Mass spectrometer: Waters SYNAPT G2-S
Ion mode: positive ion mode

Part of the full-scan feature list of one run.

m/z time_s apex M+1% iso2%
260.888 834 3.5e2 - -
408.853 834 3.5e2 - -
386.835 834 3.3e2 - -
267.372 834 3.2e2 - -
153.918 834 2.8e2 - -
248.357 834 2.7e2 - -
157.961 834 2.3e2 - -
171.419 834 2.2e2 - -
411.757 838 1.2e3 28 -
138.963 838 5.5e2 - -
240.392 838 5.4e2 - -
210.939 838 5.2e2 - -
263.870 838 5.0e2 - -
182.933 838 4.5e2 - -
131.962 838 4.1e2 - -
169.914 838 4.0e2 - -
145.966 838 2.9e2 - -
280.865 838 2.9e2 - -
196.887 838 2.3e2 - -
207.945 838 2.2e2 - -
194.947 838 1.8e2 - -
114.971 842 2.5e3 - -
234.862 842 1.1e3 - -
276.884 842 7.9e2 - -
165.922 842 5.3e2 - -
232.869 842 4.0e2 - -
322.889 842 3.9e2 - -
308.862 842 3.1e2 - -
347.819 842 2.7e2 - -
339.835 842 2.4e2 - -
224.907 842 2.3e2 - -
155.962 842 2.3e2 - -
190.955 842 2.3e2 - -
373.813 842 2.0e2 - -
193.917 846 1.2e3 - -
193.937 846 4.2e2 - -
183.924 846 3.5e2 - -
169.906 846 3.3e2 - -
303.073 846 2.7e2 - -
277.867 846 2.6e2 - -
368.827 846 2.0e2 - -
244.911 846 1.7e2 - -
252.896 850 5.9e2 - -
392.819 850 4.7e2 - -
425.784 850 3.9e2 - -
124.976 850 3.3e2 - -
291.861 850 3.2e2 - -
335.857 850 2.5e2 - -
207.905 850 2.3e2 - -
207.933 850 2.0e2 - -
251.870 850 1.8e2 - -
288.862 850 1.7e2 - -
107.951 850 1.5e2 - -
251.908 855 5.8e2 - -
266.917 855 5.8e2 - -
184.945 855 1.3e2 - -
220.929 858 3.6e2 - -
325.059 858 2.6e2 - -
284.850 858 2.3e2 - -
224.911 858 2.1e2 - -
284.902 858 1.8e2 - -
367.890 866 2.4e2 - -
263.875 866 2.2e2 - -
277.924 866 1.4e2 - -
311.832 866 1.2e2 - -
133.912 869 5.4e2 - -
149.927 869 4.8e2 - -
173.983 869 3.6e2 - -
195.932 869 2.3e2 - -
305.926 869 2.0e2 - -
383.213 869 1.3e2 - -
168.922 874 6.7e2 - -
232.985 874 2.9e2 - -
305.866 874 1.9e2 - -
174.127 874 1.4e2 - -
